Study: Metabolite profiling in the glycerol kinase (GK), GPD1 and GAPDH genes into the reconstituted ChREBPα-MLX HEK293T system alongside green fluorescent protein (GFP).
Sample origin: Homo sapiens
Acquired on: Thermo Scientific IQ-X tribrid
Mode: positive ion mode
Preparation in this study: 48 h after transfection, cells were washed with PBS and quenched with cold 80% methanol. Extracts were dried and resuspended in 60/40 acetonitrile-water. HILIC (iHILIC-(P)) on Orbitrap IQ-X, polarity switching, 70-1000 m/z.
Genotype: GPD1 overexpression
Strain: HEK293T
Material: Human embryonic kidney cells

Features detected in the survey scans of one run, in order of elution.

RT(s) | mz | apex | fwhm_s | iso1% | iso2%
915 | 598.684 | 4.6e4 | 8 | - | -
915 | 322.858 | 4.6e4 | 11 | - | -
915 | 538.681 | 4.5e4 | 8 | - | -
915 | 624.726 | 4.2e4 | 8 | - | -
915 | 760.640 | 4.1e4 | 9 | - | -
915 | 658.621 | 4.0e4 | 9 | - | -
915 | 140.918 | 3.9e4 | 14 | - | -
915 | 698.640 | 3.7e4 | 9 | - | -
915 | 662.682 | 3.7e4 | 8 | - | -
915 | 94.926 | 3.4e4 | 8 | - | -
916 | 276.832 | 5.2e5 | 11 | - | -
916 | 234.840 | 2.6e5 | 11 | - | -
916 | 370.755 | 2.1e5 | 9 | - | -
916 | 376.789 | 1.7e5 | 9 | - | -
916 | 278.830 | 1.6e5 | 11 | - | -
916 | 414.745 | 9.6e4 | 9 | - | -
916 | 372.753 | 8.4e4 | 9 | - | -
916 | 176.885 | 7.4e4 | 11 | - | -
916 | 476.745 | 6.7e4 | 9 | - | -
916 | 378.787 | 6.3e4 | 9 | - | -
916 | 338.832 | 5.7e4 | 11 | - | -
916 | 574.639 | 5.4e4 | 9 | - | -
916 | 514.701 | 4.9e4 | 8 | - | -
916 | 576.701 | 4.8e4 | 9 | - | -
916 | 576.637 | 4.5e4 | 8 | - | -
916 | 638.701 | 4.4e4 | 8 | - | -
916 | 416.743 | 4.2e4 | 9 | - | -
916 | 318.784 | 3.8e4 | 9 | - | -
916 | 494.691 | 3.5e4 | 8 | - | -
918 | 452.701 | 4.0e4 | 8 | - | -
920 | 172.920 | 3.5e4 | 13 | - | -
924 | 74.097 | 6.1e5 | 11 | - | -
928 | 124.087 | 8.6e4 | 164 | - | -
929 | 130.086 | 4.6e4 | 164 | - | -
931 | 146.981 | 4.6e4 | 164 | - | -
936 | 74.060 | 6.8e4 | 167 | - | -
936 | 168.066 | 4.5e4 | 161 | - | -
937 | 132.077 | 2.6e5 | 11 | 16 | -
937 | 184.074 | 9.4e4 | 88 | 6 | -
937 | 162.113 | 4.0e4 | 8 | - | -
939 | 218.187 | 4.3e4 | 62 | - | -
944 | 81.045 | 5.8e4 | 166 | - | -
946 | 289.238 | 1.6e5 | 163 | - | -
949 | 136.062 | 3.1e5 | 163 | - | -
954 | 146.081 | 3.5e4 | 161 | - | -
955 | 123.055 | 5.3e5 | 166 | - | -
955 | 128.954 | 2.3e5 | 6 | - | -
955 | 146.165 | 2.0e5 | 163 | - | -
955 | 144.982 | 1.1e5 | 163 | - | -
955 | 112.087 | 6.8e4 | 161 | - | -
955 | 168.946 | 4.9e4 | 5 | - | -
955 | 84.081 | 4.8e4 | 166 | - | -
955 | 250.082 | 4.8e4 | 99 | - | -
957 | 117.066 | 3.5e4 | 161 | - | -
959 | 111.055 | 4.9e4 | 164 | - | -
960 | 172.153 | 5.9e4 | 164 | - | -
960 | 147.113 | 5.3e4 | 166 | - | -
960 | 96.045 | 4.4e4 | 163 | - | -
962 | 99.055 | 1.2e5 | 161 | - | -
965 | 132.102 | 1.3e5 | 164 | - | -
965 | 266.056 | 9.8e4 | 97 | - | -
965 | 198.209 | 5.1e4 | 161 | - | -
967 | 83.060 | 1.0e5 | 169 | - | -
967 | 86.097 | 4.7e4 | 169 | - | -
968 | 90.091 | 1.9e5 | 163 | - | -
968 | 75.100 | 4.4e4 | 158 | - | -
968 | 226.144 | 4.4e4 | 160 | - | -
970 | 125.071 | 8.1e4 | 164 | - | -
973 | 101.071 | 3.6e4 | 164 | - | -
973 | 147.077 | 3.3e4 | 160 | - | -
975 | 100.112 | 6.7e4 | 160 | - | -
975 | 131.118 | 3.3e4 | 163 | - | -
978 | 268.104 | 2.4e5 | 166 | - | -
978 | 308.092 | 5.4e4 | 158 | - | -
981 | 199.181 | 2.9e5 | 163 | - | -
986 | 171.149 | 5.9e5 | 164 | - | -
986 | 126.055 | 5.1e4 | 161 | - | -
988 | 128.071 | 1.6e5 | 161 | - | -
988 | 90.055 | 1.5e5 | 166 | - | -
994 | 95.061 | 1.0e5 | 160 | - | -
997 | 208.170 | 1.4e5 | 164 | - | -
999 | 113.071 | 3.9e4 | 164 | - | -
1004 | 128.954 | 1.1e5 | 7 | - | -
1010 | 200.184 | 3.6e4 | 164 | - | -
1012 | 172.116 | 4.1e4 | 158 | - | -
1017 | 166.087 | 6.0e4 | 163 | - | -
1019 | 124.059 | 3.5e4 | 166 | - | -
1020 | 88.112 | 1.3e5 | 160 | - | -
1020 | 102.055 | 5.7e4 | 163 | - | -
1022 | 212.165 | 9.6e4 | 158 | - | -
1024 | 171.138 | 1.4e5 | 164 | 12 | -
1024 | 279.094 | 6.0e4 | 161 | - | -
1025 | 117.074 | 4.6e4 | 164 | - | -
1032 | 187.127 | 5.5e4 | 167 | - | -
1034 | 100.076 | 3.6e4 | 163 | - | -
1037 | 120.066 | 2.0e5 | 163 | - | -
1040 | 102.128 | 2.0e5 | 163 | - | -
1040 | 158.154 | 7.8e4 | 161 | - | -
1040 | 72.081 | 6.3e4 | 163 | - | -
1042 | 202.181 | 8.8e4 | 163 | - | -
